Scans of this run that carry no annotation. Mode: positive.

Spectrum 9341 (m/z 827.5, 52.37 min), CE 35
331.2 -> I=401
498.5 -> I=145
519.4 -> I=10000
520.5 -> I=473
531.4 -> I=127
549.3 -> I=3923
550.4 -> I=161
569.7 -> I=244
570.4 -> I=280
571.6 -> I=107
647.7 -> I=112
665.6 -> I=180
799.7 -> I=151
808.7 -> I=157
809.6 -> I=738

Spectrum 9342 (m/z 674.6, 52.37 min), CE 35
349.3 -> I=8564
352.7 -> I=2216
420.6 -> I=2461
533.6 -> I=2930
576.5 -> I=2228
579.1 -> I=2358
585.8 -> I=2788
586.7 -> I=2112
593.5 -> I=3708
611.6 -> I=2742
613.9 -> I=2681
614.9 -> I=4426
615.9 -> I=2452
616.8 -> I=3684
617.6 -> I=2112
629.3 -> I=7163
639.5 -> I=4692
642.3 -> I=7661
643.5 -> I=2515
655.5 -> I=5913
656.6 -> I=10000
657.4 -> I=6318

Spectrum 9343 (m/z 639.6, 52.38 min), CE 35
191.1 -> I=357
205.1 -> I=1218
219.1 -> I=762
233.1 -> I=416
275.2 -> I=279
283.4 -> I=271
311.5 -> I=521
319.3 -> I=275
331.3 -> I=334
336.8 -> I=284
345.2 -> I=499
359.4 -> I=279
369.3 -> I=856
387.3 -> I=5166
389.3 -> I=10000
404.8 -> I=1093
406.2 -> I=1082
407.0 -> I=9897
430.2 -> I=584
581.3 -> I=743
620.9 -> I=532
621.6 -> I=2717

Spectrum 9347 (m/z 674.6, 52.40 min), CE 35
289.3 -> I=851
349.2 -> I=4941
367.0 -> I=1080
382.3 -> I=874
386.5 -> I=874
423.2 -> I=952
457.3 -> I=1094
523.0 -> I=1493
576.4 -> I=948
593.4 -> I=1345
610.9 -> I=2144
613.8 -> I=1921
614.6 -> I=2749
615.7 -> I=1213
616.7 -> I=876
629.3 -> I=1835
638.3 -> I=1138
639.4 -> I=1127
640.6 -> I=935
642.3 -> I=1906
656.4 -> I=10000
657.4 -> I=3501

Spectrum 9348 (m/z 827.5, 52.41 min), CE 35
331.3 -> I=430
519.4 -> I=10000
520.5 -> I=393
531.3 -> I=154
548.4 -> I=104
549.4 -> I=4268
550.6 -> I=167
569.3 -> I=226
570.4 -> I=270
647.6 -> I=140
665.5 -> I=187
809.5 -> I=567

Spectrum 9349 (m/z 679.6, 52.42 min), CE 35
309.5 -> I=844
347.5 -> I=875
387.4 -> I=1172
415.5 -> I=972
463.4 -> I=1002
490.8 -> I=925
507.0 -> I=853
547.5 -> I=1854
565.9 -> I=1322
584.8 -> I=848
605.6 -> I=1175
617.5 -> I=1807
619.4 -> I=2046
620.7 -> I=1196
623.3 -> I=1355
633.5 -> I=1969
634.5 -> I=1343
647.4 -> I=1370
648.5 -> I=1345
660.5 -> I=7217
661.5 -> I=10000
662.3 -> I=1111

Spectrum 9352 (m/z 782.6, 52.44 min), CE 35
407.1 -> I=1813
434.4 -> I=1593
463.9 -> I=1231
499.6 -> I=1475
502.4 -> I=6421
505.8 -> I=1390
513.4 -> I=1182
520.4 -> I=3604
579.7 -> I=1154
599.6 -> I=2457
666.6 -> I=1827
683.0 -> I=1632
695.0 -> I=2159
721.3 -> I=1722
722.5 -> I=10000
723.6 -> I=6929
735.9 -> I=1382
736.5 -> I=2014
737.6 -> I=1204
763.5 -> I=1104
764.6 -> I=1736
765.7 -> I=3440

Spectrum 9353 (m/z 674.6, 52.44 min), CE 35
349.2 -> I=5498
501.2 -> I=1011
542.4 -> I=1123
557.6 -> I=911
576.3 -> I=2190
579.6 -> I=1429
586.5 -> I=1311
593.3 -> I=2981
611.4 -> I=1293
612.6 -> I=804
613.7 -> I=863
614.6 -> I=1635
616.6 -> I=2847
628.6 -> I=927
629.4 -> I=2705
630.7 -> I=887
631.6 -> I=945
639.2 -> I=3831
642.3 -> I=1107
655.5 -> I=1288
656.6 -> I=10000
657.6 -> I=4014

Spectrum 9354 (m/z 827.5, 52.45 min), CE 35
331.3 -> I=565
519.3 -> I=10000
520.3 -> I=563
549.4 -> I=6470
550.4 -> I=319
570.4 -> I=128
665.6 -> I=242
808.8 -> I=107
809.6 -> I=304

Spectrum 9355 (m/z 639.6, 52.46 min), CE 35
191.1 -> I=611
205.1 -> I=1135
219.1 -> I=682
283.3 -> I=312
303.2 -> I=318
311.4 -> I=504
317.3 -> I=435
319.2 -> I=342
331.3 -> I=347
345.2 -> I=584
369.3 -> I=665
371.2 -> I=345
387.3 -> I=5376
389.3 -> I=10000
404.3 -> I=435
405.2 -> I=632
406.3 -> I=1664
407.1 -> I=9922
429.9 -> I=861
581.5 -> I=369
620.8 -> I=683
621.5 -> I=2756

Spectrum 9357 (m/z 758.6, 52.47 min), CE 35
281.2 -> I=4680
476.4 -> I=1873
483.5 -> I=1936
519.1 -> I=1810
520.6 -> I=1758
583.5 -> I=1799
599.5 -> I=9312
600.5 -> I=4761
670.7 -> I=1887
685.8 -> I=2162
695.1 -> I=4070
697.8 -> I=2976
699.5 -> I=3455
712.5 -> I=2007
713.4 -> I=3071
722.4 -> I=2178
723.6 -> I=3979
738.7 -> I=4321
739.6 -> I=5757
740.5 -> I=3713
741.3 -> I=10000
742.4 -> I=3608

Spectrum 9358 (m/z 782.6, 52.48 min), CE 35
390.3 -> I=1298
490.8 -> I=2006
491.6 -> I=1763
502.4 -> I=6089
520.5 -> I=2095
550.6 -> I=1136
553.5 -> I=1821
565.0 -> I=1057
598.7 -> I=1490
604.6 -> I=1187
639.6 -> I=1354
641.3 -> I=1262
651.7 -> I=959
674.4 -> I=1378
683.6 -> I=1510
684.9 -> I=1624
720.9 -> I=1794
722.4 -> I=10000
723.5 -> I=6787
763.8 -> I=1748
764.6 -> I=3484
765.6 -> I=2189

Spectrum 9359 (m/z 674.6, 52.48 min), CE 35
349.2 -> I=3154
406.5 -> I=1586
506.2 -> I=1361
576.4 -> I=1199
579.7 -> I=1487
580.8 -> I=1707
585.7 -> I=1140
586.7 -> I=1126
593.4 -> I=3813
598.5 -> I=1093
611.2 -> I=2671
614.1 -> I=1217
615.6 -> I=1333
616.7 -> I=2759
628.5 -> I=1066
639.1 -> I=4211
639.9 -> I=1713
642.2 -> I=2585
643.5 -> I=1334
655.6 -> I=1780
656.6 -> I=10000
657.5 -> I=3848

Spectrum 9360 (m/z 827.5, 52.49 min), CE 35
331.3 -> I=493
387.4 -> I=109
519.4 -> I=10000
520.3 -> I=281
549.4 -> I=7324
550.4 -> I=191
647.3 -> I=153
665.7 -> I=198
799.5 -> I=108
809.7 -> I=334

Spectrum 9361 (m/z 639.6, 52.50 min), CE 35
187.1 -> I=280
191.1 -> I=287
205.1 -> I=828
219.2 -> I=818
233.2 -> I=394
305.2 -> I=267
311.4 -> I=316
319.3 -> I=386
331.2 -> I=303
345.3 -> I=466
359.1 -> I=284
369.4 -> I=769
371.3 -> I=325
387.2 -> I=5420
389.3 -> I=9189
405.0 -> I=960
406.3 -> I=1133
407.0 -> I=10000
430.2 -> I=995
581.5 -> I=482
620.9 -> I=451
621.6 -> I=3203

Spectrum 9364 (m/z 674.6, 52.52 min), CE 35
333.5 -> I=1124
338.6 -> I=1104
349.2 -> I=2876
365.2 -> I=1547
391.4 -> I=1190
393.4 -> I=1572
444.3 -> I=1042
576.7 -> I=1499
579.8 -> I=1048
585.7 -> I=1296
610.7 -> I=1594
615.2 -> I=2810
628.7 -> I=3870
630.0 -> I=1365
632.8 -> I=1220
633.8 -> I=1140
639.3 -> I=4829
655.1 -> I=2141
655.9 -> I=1562
656.7 -> I=10000
657.6 -> I=1472
674.5 -> I=1133

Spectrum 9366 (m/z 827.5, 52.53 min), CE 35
331.3 -> I=325
519.4 -> I=10000
520.4 -> I=388
549.4 -> I=6113
550.4 -> I=301
665.5 -> I=193
809.8 -> I=143

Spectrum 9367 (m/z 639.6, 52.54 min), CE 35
187.1 -> I=284
190.9 -> I=564
205.1 -> I=1090
219.2 -> I=731
233.1 -> I=357
261.1 -> I=280
283.3 -> I=285
317.1 -> I=304
319.3 -> I=568
331.1 -> I=532
345.3 -> I=335
359.2 -> I=388
369.4 -> I=950
387.3 -> I=6631
389.3 -> I=10000
404.9 -> I=1296
406.4 -> I=2162
407.1 -> I=9976
430.0 -> I=1674
577.4 -> I=277
620.9 -> I=939
621.5 -> I=3071

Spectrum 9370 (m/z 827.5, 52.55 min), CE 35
331.3 -> I=302
519.4 -> I=10000
520.4 -> I=468
549.4 -> I=5244
550.4 -> I=256
665.5 -> I=195
729.6 -> I=129
809.5 -> I=201

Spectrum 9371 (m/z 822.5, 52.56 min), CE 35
349.1 -> I=3845
396.3 -> I=3274
482.3 -> I=7393
521.2 -> I=3530
527.5 -> I=4661
529.7 -> I=4634
540.4 -> I=4126
565.3 -> I=3474
566.7 -> I=5156
625.5 -> I=3862
633.6 -> I=5249
673.8 -> I=4851
677.4 -> I=3276
735.4 -> I=3362
742.8 -> I=3687
763.1 -> I=5146
763.8 -> I=3567
777.0 -> I=3806
777.9 -> I=8335
787.5 -> I=4661
803.9 -> I=8442
804.7 -> I=10000

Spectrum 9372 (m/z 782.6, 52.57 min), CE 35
404.5 -> I=1354
431.4 -> I=1377
472.4 -> I=1514
491.5 -> I=2268
501.3 -> I=1196
502.4 -> I=2233
510.4 -> I=1317
520.2 -> I=1497
533.4 -> I=1815
545.2 -> I=1436
552.4 -> I=1300
598.3 -> I=1437
599.5 -> I=2057
641.7 -> I=1473
647.9 -> I=1284
694.6 -> I=2004
719.4 -> I=1335
722.3 -> I=6201
723.4 -> I=10000
746.4 -> I=1285
754.4 -> I=1437
764.8 -> I=4043

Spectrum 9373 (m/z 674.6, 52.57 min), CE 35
268.2 -> I=1432
349.2 -> I=7715
367.4 -> I=1727
391.2 -> I=1766
421.5 -> I=1458
487.2 -> I=1967
533.7 -> I=3054
576.5 -> I=2177
586.6 -> I=2029
595.0 -> I=1992
596.4 -> I=1462
602.1 -> I=1669
611.5 -> I=2050
613.8 -> I=1495
614.8 -> I=1711
615.9 -> I=1444
629.6 -> I=2581
638.5 -> I=3682
639.4 -> I=5273
655.5 -> I=1854
656.7 -> I=10000
657.7 -> I=2563

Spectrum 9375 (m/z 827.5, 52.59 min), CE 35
331.2 -> I=355
519.4 -> I=10000
520.4 -> I=2576
549.3 -> I=4524
550.4 -> I=850
569.4 -> I=151
611.7 -> I=110
647.5 -> I=106
665.6 -> I=202
666.6 -> I=108
715.7 -> I=103
809.6 -> I=151
810.7 -> I=106

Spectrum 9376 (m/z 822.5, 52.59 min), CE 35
348.5 -> I=2878
471.0 -> I=2328
565.9 -> I=3525
593.4 -> I=2410
610.9 -> I=4954
618.0 -> I=2056
625.7 -> I=5049
633.6 -> I=2360
680.5 -> I=2117
681.7 -> I=2220
704.7 -> I=2878
705.8 -> I=2571
707.0 -> I=2292
763.6 -> I=2427
777.6 -> I=6851
785.5 -> I=2524
787.2 -> I=6162
798.8 -> I=2461
803.1 -> I=2491
803.8 -> I=8096
804.8 -> I=10000
805.7 -> I=5449

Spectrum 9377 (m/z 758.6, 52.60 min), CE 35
423.3 -> I=1992
502.8 -> I=4290
520.3 -> I=3220
562.0 -> I=1842
571.6 -> I=2289
599.7 -> I=1799
600.4 -> I=5752
601.6 -> I=2042
609.3 -> I=2808
669.9 -> I=4277
670.7 -> I=2076
683.6 -> I=2186
695.5 -> I=2981
697.8 -> I=5200
698.7 -> I=3093
699.4 -> I=2329
712.0 -> I=3738
713.1 -> I=2754
722.9 -> I=3049
739.6 -> I=10000
740.7 -> I=6255
742.5 -> I=1989

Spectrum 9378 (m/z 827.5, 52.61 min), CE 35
331.3 -> I=377
519.4 -> I=10000
520.3 -> I=3250
549.4 -> I=3984
550.4 -> I=1220
665.5 -> I=171

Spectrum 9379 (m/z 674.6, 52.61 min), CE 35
277.4 -> I=1562
335.5 -> I=2087
338.4 -> I=1323
349.2 -> I=4709
368.5 -> I=1049
379.5 -> I=1860
395.4 -> I=1779
508.9 -> I=1074
533.4 -> I=1130
576.6 -> I=2681
600.6 -> I=1609
601.6 -> I=1310
613.8 -> I=2759
615.8 -> I=2092
616.9 -> I=1975
621.8 -> I=1304
628.8 -> I=1238
629.7 -> I=1300
639.3 -> I=4443
656.1 -> I=3989
656.9 -> I=10000
657.7 -> I=2566

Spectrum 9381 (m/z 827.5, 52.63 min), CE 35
331.3 -> I=487
519.4 -> I=10000
520.4 -> I=2288
549.4 -> I=3804
550.4 -> I=869
551.4 -> I=113
629.4 -> I=139
665.5 -> I=177
729.4 -> I=120
791.5 -> I=131
809.4 -> I=261

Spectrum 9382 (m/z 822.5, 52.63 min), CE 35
347.3 -> I=1599
409.3 -> I=2549
415.1 -> I=2197
437.2 -> I=2006
502.5 -> I=2091
547.4 -> I=2306
552.4 -> I=1588
589.5 -> I=1948
611.5 -> I=2449
625.4 -> I=5625
643.4 -> I=2260
657.5 -> I=1560
681.8 -> I=1848
711.4 -> I=1595
731.6 -> I=1970
741.6 -> I=2568
769.5 -> I=2622
775.6 -> I=1553
786.4 -> I=5381
787.4 -> I=5547
803.0 -> I=2009
804.6 -> I=10000

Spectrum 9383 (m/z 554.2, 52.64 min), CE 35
175.1 -> I=986
223.0 -> I=623
309.3 -> I=605
327.3 -> I=1221
341.3 -> I=732
355.1 -> I=798
371.1 -> I=6270
409.5 -> I=816
424.2 -> I=648
435.0 -> I=673
463.4 -> I=772
479.3 -> I=875
491.2 -> I=1154
493.7 -> I=749
495.3 -> I=759
507.5 -> I=639
508.3 -> I=1221
509.3 -> I=3274
518.6 -> I=903
535.5 -> I=2666
536.3 -> I=4336
537.1 -> I=10000

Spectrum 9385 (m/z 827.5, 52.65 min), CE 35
331.3 -> I=467
519.3 -> I=10000
520.4 -> I=3049
549.3 -> I=3804
550.3 -> I=1060
665.3 -> I=217

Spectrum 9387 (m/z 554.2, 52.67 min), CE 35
223.0 -> I=160
355.2 -> I=305
371.0 -> I=10000
509.3 -> I=245
518.9 -> I=1245
534.5 -> I=201
535.6 -> I=646
536.5 -> I=1583
537.4 -> I=410

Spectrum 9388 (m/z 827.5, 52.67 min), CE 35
331.2 -> I=349
519.3 -> I=10000
520.3 -> I=257
549.4 -> I=4607
550.4 -> I=155
665.4 -> I=263

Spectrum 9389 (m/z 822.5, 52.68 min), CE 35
303.5 -> I=2068
438.3 -> I=1622
446.5 -> I=1648
565.4 -> I=2477
569.0 -> I=2095
610.0 -> I=2305
625.3 -> I=3572
643.2 -> I=4407
671.7 -> I=1683
678.8 -> I=1779
679.6 -> I=1812
681.6 -> I=1938
735.6 -> I=2117
759.0 -> I=1891
761.6 -> I=1655
776.8 -> I=3152
778.0 -> I=5698
786.3 -> I=1823
787.4 -> I=2249
801.7 -> I=1653
803.7 -> I=5190
804.7 -> I=10000

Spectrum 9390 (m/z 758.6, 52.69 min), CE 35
267.2 -> I=1730
281.2 -> I=2438
333.2 -> I=2196
363.4 -> I=1793
496.4 -> I=2991
502.5 -> I=1935
504.7 -> I=2314
571.6 -> I=3230
600.4 -> I=8535
601.3 -> I=4058
602.4 -> I=1809
627.6 -> I=2729
639.1 -> I=1904
645.6 -> I=1943
698.8 -> I=2583
699.8 -> I=5698
711.4 -> I=1887
713.4 -> I=1862
739.6 -> I=10000
740.8 -> I=8672
741.7 -> I=3665
742.4 -> I=1975

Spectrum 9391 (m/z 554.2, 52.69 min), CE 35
287.2 -> I=849
327.3 -> I=1946
339.4 -> I=990
345.1 -> I=1026
355.3 -> I=1085
367.5 -> I=1044
371.4 -> I=1838
372.2 -> I=4639
383.4 -> I=839
455.2 -> I=894
465.4 -> I=1099
481.2 -> I=2012
491.7 -> I=952
494.5 -> I=1472
495.5 -> I=1344
497.5 -> I=830
509.2 -> I=4570
510.2 -> I=2168
519.8 -> I=1028
536.7 -> I=8267
537.3 -> I=10000
538.2 -> I=2505

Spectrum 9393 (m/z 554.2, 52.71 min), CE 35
223.2 -> I=175
355.2 -> I=425
371.0 -> I=10000
509.4 -> I=270
518.9 -> I=1256
534.6 -> I=255
535.6 -> I=704
536.5 -> I=1315
537.4 -> I=394

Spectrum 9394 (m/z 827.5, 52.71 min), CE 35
331.3 -> I=309
387.5 -> I=141
519.4 -> I=10000
520.4 -> I=582
549.4 -> I=7988
550.4 -> I=531
570.5 -> I=158
665.5 -> I=292
729.6 -> I=101
809.7 -> I=206

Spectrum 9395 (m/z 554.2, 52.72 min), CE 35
209.2 -> I=494
252.9 -> I=590
256.5 -> I=551
295.3 -> I=475
323.1 -> I=599
327.4 -> I=1011
345.1 -> I=848
371.0 -> I=1052
372.1 -> I=2162
425.4 -> I=569
437.2 -> I=480
443.3 -> I=490
465.4 -> I=558
473.5 -> I=704
491.3 -> I=1923
495.2 -> I=475
499.5 -> I=478
509.3 -> I=3330
518.6 -> I=476
536.6 -> I=4526
537.5 -> I=10000
538.4 -> I=890

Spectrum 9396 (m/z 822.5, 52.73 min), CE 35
497.3 -> I=1315
528.5 -> I=1138
539.0 -> I=1560
545.4 -> I=1152
566.4 -> I=1375
567.6 -> I=1138
569.5 -> I=1109
583.5 -> I=1127
621.8 -> I=1602
623.9 -> I=1301
625.4 -> I=2888
641.7 -> I=1355
681.5 -> I=1913
698.8 -> I=1282
717.6 -> I=1164
746.3 -> I=1318
762.7 -> I=1669
776.2 -> I=1405
777.8 -> I=3755
787.6 -> I=2371
803.6 -> I=2793
804.7 -> I=10000

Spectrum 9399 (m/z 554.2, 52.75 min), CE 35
223.1 -> I=171
327.2 -> I=109
355.1 -> I=435
367.3 -> I=117
371.0 -> I=10000
491.4 -> I=213
493.5 -> I=101
509.4 -> I=531
518.9 -> I=1487
534.3 -> I=337
535.4 -> I=630
536.4 -> I=2361
537.4 -> I=753

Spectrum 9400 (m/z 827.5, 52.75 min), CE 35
331.4 -> I=371
387.3 -> I=195
519.4 -> I=8198
520.3 -> I=227
531.5 -> I=125
549.4 -> I=10000
550.5 -> I=276
570.5 -> I=116
665.5 -> I=295
809.7 -> I=130

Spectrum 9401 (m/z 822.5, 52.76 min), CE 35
494.6 -> I=2002
499.5 -> I=1715
526.3 -> I=1721
529.4 -> I=2878
565.8 -> I=2666
591.7 -> I=2021
623.5 -> I=1685
625.7 -> I=6318
636.7 -> I=2104
643.7 -> I=3877
706.8 -> I=1906
720.6 -> I=1862
734.0 -> I=3582
750.3 -> I=3484
763.7 -> I=2107
764.3 -> I=2469
777.8 -> I=3149
781.2 -> I=1703
786.4 -> I=4915
787.4 -> I=3752
803.8 -> I=7144
804.7 -> I=10000

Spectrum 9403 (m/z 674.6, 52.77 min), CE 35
330.5 -> I=1384
337.0 -> I=1909
349.1 -> I=4111
405.5 -> I=1555
406.7 -> I=2081
418.6 -> I=1312
439.5 -> I=1647
475.4 -> I=1418
576.6 -> I=1975
579.7 -> I=2008
614.5 -> I=3271
615.5 -> I=1886
616.6 -> I=2622
627.7 -> I=1392
629.3 -> I=1776
630.3 -> I=1345
638.8 -> I=1414
639.6 -> I=7471
643.5 -> I=1760
655.8 -> I=1333
656.7 -> I=10000
657.7 -> I=1699

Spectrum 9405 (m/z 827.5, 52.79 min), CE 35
331.2 -> I=485
497.5 -> I=128
519.4 -> I=6250
520.4 -> I=1400
521.5 -> I=160
532.5 -> I=112
533.5 -> I=160
549.4 -> I=10000
550.4 -> I=2520
551.4 -> I=144
556.3 -> I=129
558.5 -> I=100
569.5 -> I=220
591.5 -> I=110
629.6 -> I=227
647.5 -> I=135
665.6 -> I=272
769.7 -> I=112
790.6 -> I=142
791.5 -> I=191
808.0 -> I=115
809.7 -> I=105

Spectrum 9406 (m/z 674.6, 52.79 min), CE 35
195.2 -> I=1840
225.2 -> I=1849
349.2 -> I=7681
350.5 -> I=1714
388.6 -> I=1946
390.5 -> I=3010
391.4 -> I=1906
516.8 -> I=1860
572.0 -> I=1696
576.5 -> I=4011
584.4 -> I=1997
611.1 -> I=2023
614.6 -> I=2688
615.7 -> I=2191
616.7 -> I=2544
628.6 -> I=4290
629.6 -> I=2090
630.6 -> I=3411
638.5 -> I=1740
639.3 -> I=6855
656.2 -> I=10000
657.2 -> I=8252

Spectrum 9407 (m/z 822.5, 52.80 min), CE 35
527.1 -> I=2744
528.2 -> I=2529
532.6 -> I=1646
551.7 -> I=1750
552.7 -> I=2639
553.9 -> I=4180
605.0 -> I=3689
625.5 -> I=6509
643.0 -> I=3831
648.5 -> I=1904
652.6 -> I=2241
662.6 -> I=1663
679.6 -> I=1703
685.7 -> I=1552
758.5 -> I=3013
759.7 -> I=2776
763.0 -> I=1921
769.7 -> I=2438
777.8 -> I=1572
803.6 -> I=10000
804.6 -> I=3704
805.4 -> I=2019

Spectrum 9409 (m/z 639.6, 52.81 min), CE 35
190.9 -> I=595
205.2 -> I=1265
219.1 -> I=853
233.1 -> I=288
283.3 -> I=291
289.1 -> I=392
311.5 -> I=556
317.2 -> I=245
319.2 -> I=362
336.8 -> I=229
345.3 -> I=295
359.2 -> I=266
369.3 -> I=939
387.3 -> I=5127
389.2 -> I=10000
404.9 -> I=1161
406.4 -> I=1787
407.0 -> I=9185
430.1 -> I=543
575.6 -> I=315
593.2 -> I=257
621.6 -> I=3301

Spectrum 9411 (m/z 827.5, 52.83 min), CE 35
243.2 -> I=159
331.3 -> I=448
497.3 -> I=137
519.4 -> I=7148
520.3 -> I=1581
531.5 -> I=219
532.6 -> I=193
545.5 -> I=139
549.4 -> I=10000
550.4 -> I=2303
556.5 -> I=182
557.6 -> I=176
569.4 -> I=210
611.5 -> I=164
629.5 -> I=217
665.5 -> I=143
666.6 -> I=142
729.6 -> I=136
790.6 -> I=217
791.4 -> I=182
807.7 -> I=179
809.5 -> I=406

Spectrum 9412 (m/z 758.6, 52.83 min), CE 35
269.1 -> I=2113
281.2 -> I=3630
463.6 -> I=2527
485.2 -> I=2683
502.5 -> I=3579
503.3 -> I=2539
520.5 -> I=2817
526.8 -> I=2375
568.3 -> I=2323
600.6 -> I=3694
601.5 -> I=2085
683.6 -> I=1970
697.7 -> I=2336
698.7 -> I=2632
699.7 -> I=3174
700.5 -> I=3152
711.8 -> I=2340
712.7 -> I=2012
739.8 -> I=10000
740.6 -> I=5303
741.6 -> I=8398
742.3 -> I=3064

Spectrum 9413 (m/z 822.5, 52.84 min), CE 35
329.4 -> I=3137
355.7 -> I=6016
365.4 -> I=4089
418.3 -> I=3342
549.3 -> I=3401
551.4 -> I=5732
553.7 -> I=3220
565.6 -> I=2871
566.4 -> I=3674
606.6 -> I=3240
622.2 -> I=5215
624.6 -> I=3113
625.6 -> I=10000
640.6 -> I=3452
653.7 -> I=4138
711.6 -> I=3540
758.6 -> I=6753
763.0 -> I=4514
777.3 -> I=7480
787.5 -> I=7285
803.9 -> I=6509
804.6 -> I=8711

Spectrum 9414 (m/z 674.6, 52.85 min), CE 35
305.5 -> I=1504
347.3 -> I=2739
348.6 -> I=2058
349.4 -> I=10000
372.7 -> I=2100
396.4 -> I=1847
404.6 -> I=2135
405.5 -> I=2068
408.3 -> I=1543
452.8 -> I=1713
523.5 -> I=1653
573.0 -> I=1488
614.7 -> I=1841
616.2 -> I=8574
628.9 -> I=3726
638.5 -> I=1992
639.3 -> I=7012
640.0 -> I=1678
642.4 -> I=2686
643.5 -> I=1642
656.3 -> I=8042
657.0 -> I=4365

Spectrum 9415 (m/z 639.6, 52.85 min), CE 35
191.1 -> I=456
205.0 -> I=1232
219.2 -> I=698
233.1 -> I=294
283.4 -> I=343
311.4 -> I=576
317.2 -> I=475
319.3 -> I=302
331.2 -> I=400
335.4 -> I=356
336.8 -> I=288
359.2 -> I=307
369.4 -> I=959
371.5 -> I=313
387.2 -> I=5029
388.8 -> I=697
389.4 -> I=8159
404.8 -> I=1003
406.9 -> I=10000
430.1 -> I=802
621.1 -> I=943
621.7 -> I=2023

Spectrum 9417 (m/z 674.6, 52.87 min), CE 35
349.3 -> I=375
405.7 -> I=299
459.4 -> I=173
489.6 -> I=177
561.6 -> I=234
573.6 -> I=208
575.5 -> I=1719
576.6 -> I=883
587.6 -> I=224
611.4 -> I=234
613.5 -> I=255
614.9 -> I=262
615.7 -> I=576
628.6 -> I=205
629.6 -> I=352
637.3 -> I=204
638.8 -> I=1379
639.5 -> I=10000
654.8 -> I=770
655.5 -> I=843
656.4 -> I=1022
657.5 -> I=796

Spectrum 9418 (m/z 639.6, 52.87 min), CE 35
191.0 -> I=372
205.1 -> I=976
219.2 -> I=825
303.2 -> I=384
311.4 -> I=341
317.2 -> I=338
319.4 -> I=440
331.1 -> I=297
337.1 -> I=537
345.1 -> I=272
359.2 -> I=319
369.4 -> I=835
371.4 -> I=377
387.3 -> I=5303
389.3 -> I=10000
404.2 -> I=275
405.1 -> I=767
406.4 -> I=1572
407.1 -> I=9663
430.1 -> I=616
579.2 -> I=288
621.5 -> I=3486

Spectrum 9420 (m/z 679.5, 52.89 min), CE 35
349.3 -> I=208
350.3 -> I=339
381.2 -> I=229
387.5 -> I=347
407.3 -> I=605
408.4 -> I=307
465.5 -> I=245
549.3 -> I=319
563.4 -> I=217
567.6 -> I=209
605.4 -> I=1582
607.4 -> I=275
615.5 -> I=213
616.4 -> I=203
619.5 -> I=256
623.4 -> I=871
633.4 -> I=326
634.5 -> I=248
643.0 -> I=201
644.3 -> I=214
661.4 -> I=10000
662.3 -> I=290

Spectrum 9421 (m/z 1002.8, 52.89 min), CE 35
539.6 -> I=497
540.5 -> I=727
541.6 -> I=537
703.0 -> I=503
703.7 -> I=1870
704.6 -> I=3357
705.5 -> I=9067
706.5 -> I=10000
707.6 -> I=8647
708.6 -> I=6094
709.5 -> I=3977
710.6 -> I=2739
711.6 -> I=3062
712.6 -> I=4373
713.5 -> I=4658
714.6 -> I=2869
715.7 -> I=1654
716.6 -> I=667
835.8 -> I=526
836.8 -> I=1037
837.8 -> I=1456
838.8 -> I=819

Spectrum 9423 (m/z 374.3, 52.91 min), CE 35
151.2 -> I=1073
191.3 -> I=1130
209.3 -> I=1136
255.2 -> I=1082
269.3 -> I=1335
283.1 -> I=2102
287.4 -> I=1022
292.6 -> I=975
299.1 -> I=1052
310.3 -> I=1820
311.2 -> I=3779
317.5 -> I=1181
327.1 -> I=1144
328.1 -> I=1758
329.1 -> I=3577
339.2 -> I=2174
347.4 -> I=1523
354.6 -> I=3843
355.4 -> I=6411
356.4 -> I=9717
357.2 -> I=10000
358.3 -> I=1158

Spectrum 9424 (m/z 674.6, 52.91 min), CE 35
311.3 -> I=1570
349.3 -> I=9971
405.5 -> I=2340
446.5 -> I=2343
447.5 -> I=2192
460.6 -> I=2015
526.8 -> I=1674
543.2 -> I=1617
566.7 -> I=1559
571.8 -> I=1564
576.2 -> I=1879
586.0 -> I=4250
614.5 -> I=7412
616.6 -> I=2148
617.7 -> I=1666
628.5 -> I=4141
632.7 -> I=1625
638.7 -> I=2607
639.4 -> I=2236
655.3 -> I=4097
656.5 -> I=10000
657.5 -> I=3237

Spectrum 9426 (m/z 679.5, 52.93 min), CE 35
349.3 -> I=206
351.4 -> I=152
365.4 -> I=213
387.3 -> I=203
407.5 -> I=626
408.4 -> I=220
409.3 -> I=460
419.4 -> I=175
549.5 -> I=226
551.2 -> I=351
567.5 -> I=182
591.2 -> I=156
605.3 -> I=2112
607.3 -> I=400
615.6 -> I=162
619.3 -> I=239
623.3 -> I=1066
633.6 -> I=279
634.6 -> I=158
660.4 -> I=457
661.4 -> I=10000
662.4 -> I=222

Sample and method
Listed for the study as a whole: Medicago truncatula, blank sample
Instrument: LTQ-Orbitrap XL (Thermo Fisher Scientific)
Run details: organism: Medicago truncatula; treatment: 15N-labeled; tissue: shoot; cultivar: Jemalong A17
Study: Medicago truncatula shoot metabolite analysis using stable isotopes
